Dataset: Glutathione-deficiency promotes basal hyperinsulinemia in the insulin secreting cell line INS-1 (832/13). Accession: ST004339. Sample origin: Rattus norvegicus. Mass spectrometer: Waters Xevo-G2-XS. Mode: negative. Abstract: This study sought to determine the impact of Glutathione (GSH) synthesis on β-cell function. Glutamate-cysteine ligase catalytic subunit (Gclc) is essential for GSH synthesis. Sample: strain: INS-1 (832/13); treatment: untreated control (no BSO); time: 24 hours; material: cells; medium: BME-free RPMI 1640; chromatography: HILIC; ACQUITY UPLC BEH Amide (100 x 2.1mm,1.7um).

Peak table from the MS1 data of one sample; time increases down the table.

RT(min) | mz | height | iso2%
0.88 | 942.716 | 4.7e3 | -
0.89 | 795.544 | 3.2e4 | -
0.89 | 323.219 | 1.1e4 | -
0.89 | 239.125 | 5.9e3 | -
0.89 | 916.698 | 5.5e3 | -
0.89 | 797.534 | 1.7e4 | -
0.90 | 148.038 | 3.6e4 | -
0.91 | 312.171 | 8.5e3 | -
0.91 | 135.969 | 5.1e3 | -
0.93 | 295.263 | 2.2e4 | -
0.93 | 849.574 | 4.7e3 | -
0.94 | 248.970 | 1.2e4 | -
0.94 | 225.111 | 2.9e4 | -
0.94 | 282.251 | 9.2e3 | -
0.94 | 185.011 | 6.0e3 | -
0.95 | 950.684 | 4.2e4 | -
0.95 | 116.927 | 2.8e4 | -
0.95 | 952.699 | 2.7e4 | 23
0.95 | 922.654 | 1.4e4 | -
0.95 | 248.079 | 1.0e4 | -
0.95 | 269.249 | 7.9e3 | -
0.95 | 976.702 | 7.4e3 | -
0.95 | 449.359 | 6.2e3 | -
0.95 | 888.668 | 5.9e3 | -
0.95 | 928.701 | 5.9e4 | 17
0.95 | 926.684 | 4.6e4 | -
0.95 | 211.094 | 3.4e4 | -
0.95 | 143.382 | 3.0e4 | -
0.95 | 872.640 | 2.6e4 | -
0.95 | 948.671 | 1.9e4 | -
0.95 | 898.654 | 1.7e4 | -
0.95 | 421.328 | 1.0e4 | -
0.95 | 796.577 | 9.4e3 | -
0.95 | 475.301 | 7.2e3 | -
0.95 | 271.229 | 6.0e3 | -
0.95 | 978.717 | 5.8e3 | -
0.95 | 143.900 | 4.8e3 | -
0.98 | 862.483 | 1.1e4 | -
0.98 | 886.493 | 4.8e3 | -
0.98 | 838.486 | 1.5e4 | -
0.98 | 860.480 | 8.4e3 | -
0.98 | 888.503 | 5.9e3 | -
0.99 | 836.480 | 1.1e4 | -
1.01 | 1014.811 | 4.7e3 | -
1.01 | 265.146 | 1.0e4 | -
1.01 | 256.958 | 7.0e3 | -
1.02 | 440.195 | 9.1e3 | -
1.04 | 801.564 | 3.6e4 | -
1.04 | 823.558 | 2.3e4 | -
1.04 | 849.574 | 1.1e4 | -
1.04 | 797.545 | 8.4e3 | -
1.04 | 822.565 | 6.1e3 | -
1.05 | 250.112 | 2.4e4 | -
1.05 | 796.574 | 7.2e3 | -
1.05 | 695.470 | 6.4e3 | -
1.06 | 129.090 | 1.5e4 | -
1.06 | 825.553 | 8.8e3 | -
1.07 | 720.495 | 8.5e3 | -
1.07 | 165.054 | 8.3e3 | -
1.07 | 896.626 | 6.3e3 | -
1.07 | 185.117 | 4.8e3 | -
1.08 | 237.093 | 6.8e3 | -
1.09 | 293.176 | 6.8e4 | -
1.09 | 236.104 | 2.5e4 | -
1.09 | 221.153 | 1.8e4 | -
1.09 | 220.146 | 5.8e3 | -
1.09 | 229.038 | 4.8e3 | -
1.09 | 269.246 | 5.7e3 | -
1.10 | 140.985 | 1.1e4 | -
1.10 | 695.465 | 5.7e3 | -
1.10 | 811.466 | 5.6e3 | -
1.11 | 825.559 | 7.1e3 | -
1.12 | 838.486 | 1.4e4 | -
1.12 | 810.464 | 1.4e4 | -
1.12 | 812.464 | 1.2e4 | -
1.15 | 799.548 | 7.3e3 | -
1.16 | 248.970 | 1.3e4 | -
1.16 | 716.793 | 5.8e3 | -
1.16 | 399.096 | 5.1e3 | -
1.16 | 356.049 | 5.8e4 | -
1.16 | 194.012 | 2.5e4 | 5
1.16 | 434.025 | 1.6e4 | -
1.16 | 248.973 | 1.3e4 | -
1.16 | 309.170 | 5.9e3 | -
1.17 | 167.106 | 1.0e4 | -
1.17 | 298.079 | 7.1e3 | -
1.17 | 580.353 | 6.8e3 | -
1.17 | 734.481 | 5.4e3 | -
1.17 | 402.053 | 4.9e3 | -
1.17 | 107.035 | 1.1e4 | -
1.17 | 812.543 | 9.4e3 | -
1.18 | 593.169 | 1.3e4 | 16
1.18 | 552.320 | 1.3e4 | -
1.18 | 821.577 | 1.0e4 | -
1.18 | 357.049 | 9.9e3 | -
1.18 | 378.084 | 6.6e3 | -
1.18 | 635.127 | 5.8e3 | -
1.18 | 358.046 | 4.9e3 | -
1.18 | 332.057 | 2.6e4 | 36
1.18 | 256.233 | 2.5e4 | -
